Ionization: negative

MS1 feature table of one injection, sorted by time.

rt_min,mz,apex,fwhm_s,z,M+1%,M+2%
2.50,115.920,3.0e0,6,-,-,-
2.50,617.959,2.0e0,5,-,-,-
2.51,103.917,9.1e0,8,-,-,-
2.51,115.911,4.1e0,4,-,-,-
2.54,161.043,7.7e0,5,-,-,-
2.55,161.897,3.0e0,4,-,-,-
2.55,119.000,2.0e0,6,-,-,-
2.56,147.044,3.1e1,3,-,-,-
2.56,619.975,4.3e0,4,-,-,-
2.56,145.930,4.2e0,4,-,-,-
2.57,183.013,1.4e1,7,-,-,-
2.57,378.980,6.1e0,3,-,-,-
2.58,176.034,2.3e1,3,-,-,-
2.58,625.017,1.5e1,4,-,-,-
2.59,881.980,1.2e1,3,-,-,-
2.59,426.019,9.1e0,4,-,-,-
2.59,425.002,9.1e0,5,-,-,-
2.59,562.950,4.1e0,4,-,-,-
2.60,475.998,1.8e1,4,-,-,-
2.60,290.989,8.1e0,3,-,-,-
2.61,101.030,4.1e0,5,-,-,-
2.64,102.949,1.8e1,4,-,-,-
2.64,613.145,5.1e0,4,-,-,-
2.65,114.053,3.1e1,5,-,-,-
2.65,156.066,2.0e1,5,-,-,-
2.66,413.985,8.6e0,2,-,-,-
2.66,305.971,6.1e0,3,-,-,-
2.67,467.006,1.4e1,4,-,-,-
2.67,118.993,5.1e0,8,-,-,-
2.68,207.089,3.2e1,4,-,-,-
2.68,101.024,1.5e1,3,-,-,-
2.68,612.186,7.1e0,3,-,-,-
2.70,159.894,5.1e0,3,-,-,-
2.71,102.946,1.6e1,4,-,-,-
2.71,462.126,8.1e0,3,-,-,-
2.71,162.984,7.1e0,5,-,-,-
2.72,116.926,2.4e1,6,-,-,-
2.73,727.189,3.5e1,3,-,-,-
2.73,173.864,6.9e0,5,-,-,-
2.74,145.935,5.7e0,8,-,-,-
